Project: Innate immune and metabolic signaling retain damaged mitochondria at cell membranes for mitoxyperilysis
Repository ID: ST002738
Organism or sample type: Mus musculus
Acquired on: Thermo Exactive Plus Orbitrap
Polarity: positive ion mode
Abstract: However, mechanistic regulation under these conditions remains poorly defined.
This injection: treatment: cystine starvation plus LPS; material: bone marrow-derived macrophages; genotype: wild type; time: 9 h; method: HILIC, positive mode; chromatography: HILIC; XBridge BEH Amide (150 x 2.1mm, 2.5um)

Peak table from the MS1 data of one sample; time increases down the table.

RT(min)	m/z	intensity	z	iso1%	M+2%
21.12	568.4897	8.2e5	-	-	-
21.12	497.9665	5.1e5	-	-	-
21.12	562.9284	4.2e5	-	-	-
21.12	442.9586	3.4e5	-	-	-
21.12	650.9934	3.4e5	-	-	-
21.12	105.0209	3.0e5	-	-	-
21.12	649.9486	2.4e5	-	-	-
21.12	744.4747	2.1e5	-	-	-
21.16	526.9873	2.6e6	1	8	-
21.16	608.9898	2.1e6	1	14	-
21.16	731.9929	1.2e6	1	16	-
21.16	579.9689	7.0e5	-	-	-
21.16	609.4901	7.0e5	2	42	-
21.16	527.4891	5.6e5	2	38	-
21.16	578.9598	4.0e5	-	-	-
21.16	526.9456	3.3e5	-	-	-
21.16	608.9484	3.2e5	-	-	-
21.16	621.4714	3.1e5	-	-	-
21.16	760.9693	3.1e5	-	-	-
21.16	486.4875	2.1e5	-	-	-
21.16	690.9489	2.1e5	-	-	-
21.16	253.9734	2.1e5	-	-	-
21.16	591.9494	2.0e5	-	-	-
21.16	638.5114	1.9e5	-	-	-
21.20	596.9694	5.0e5	-	-	-
21.20	743.9735	4.8e5	-	-	-
21.20	825.9760	3.8e5	-	-	-
21.20	480.9258	3.4e5	-	-	-
21.20	662.4727	2.3e5	-	-	-
21.20	130.9575	1.8e5	-	-	-
21.24	866.9768	1.8e6	1	20	-
21.24	649.9905	1.5e6	2	49	-
21.24	690.9910	1.2e6	-	-	-
21.24	772.9934	9.9e5	-	-	-
21.24	472.9959	7.6e5	-	-	-
21.24	390.9926	7.0e5	-	-	-
21.24	278.9529	6.9e5	-	-	-
21.24	813.9956	6.6e5	-	-	-
21.24	726.9333	6.4e5	-	-	-
21.24	332.9508	5.9e5	-	-	-
21.24	360.9557	5.8e5	-	-	-
21.24	854.9956	4.2e5	-	-	-
21.24	895.9977	4.1e5	-	-	-
21.24	516.9860	3.2e5	-	-	-
21.24	524.9620	2.5e5	-	-	-
21.28	144.9846	1.5e6	-	-	-
21.28	293.9619	1.1e6	-	-	-
21.28	200.0402	8.8e5	-	-	-
21.28	457.9679	8.8e5	-	-	-
21.28	284.9712	7.9e5	-	-	-
21.28	269.1129	6.3e5	-	-	-
21.28	496.9571	5.1e5	-	-	-
21.28	414.9538	4.3e5	-	-	-
21.28	732.4946	4.0e5	-	-	-
21.28	105.0202	3.9e5	-	-	-
21.28	808.9356	3.4e5	1	33	-
21.28	448.9773	2.4e5	-	-	-
21.31	250.9484	9.5e5	-	-	-
21.31	398.9227	4.1e5	-	-	-
21.31	539.4694	3.1e5	-	-	-
21.31	316.9198	2.9e5	-	-	-
21.31	366.9743	2.8e5	-	-	-
21.31	202.9689	2.6e5	-	-	-
21.31	278.9427	2.3e5	-	-	-
21.31	550.9489	1.9e5	-	-	-
21.31	509.9469	1.9e5	-	-	-
21.35	124.0868	2.1e6	-	-	-
21.39	131.1177	1.4e6	-	-	-
21.39	616.2534	1.1e6	-	-	-
21.39	308.6305	9.7e5	-	-	-
21.39	142.1225	4.5e5	-	-	-
21.43	254.1216	4.6e5	-	-	-
21.43	229.0497	3.4e5	-	-	-
21.43	196.9505	1.9e5	-	-	-
21.48	329.1307	3.5e5	-	-	-
21.48	602.2389	2.6e5	-	-	-
21.48	359.1233	2.6e5	-	-	-
21.52	178.0585	1.3e6	-	-	-
21.52	204.0864	5.5e5	-	-	-
21.52	138.0548	4.2e5	-	-	-
21.52	85.0759	3.3e5	-	-	-
21.52	222.0967	2.0e5	-	-	-
21.56	232.1398	2.4e6	1	8	5
21.56	892.2866	2.3e6	1	34	10
21.56	870.3044	9.5e5	1	34	11
21.56	708.2528	3.1e5	-	-	-
21.56	276.1545	1.9e5	-	-	-
21.60	110.0711	1.0e6	1	5	-
21.60	218.1494	3.5e5	1	11	-
21.60	345.0769	2.9e5	1	15	-
21.60	261.0871	2.8e5	-	-	-
21.60	284.1708	2.5e5	-	-	-
21.60	510.1931	2.4e5	2	42	-
21.64	226.1157	2.6e6	1	8	-
21.64	155.9741	2.3e6	1	4	-
21.64	197.0005	1.4e6	-	-	-
21.64	173.9846	7.4e5	-	-	-
21.64	186.1234	3.0e5	-	-	-
21.64	239.1054	2.9e5	-	-	-
21.64	129.1021	2.6e5	-	-	-
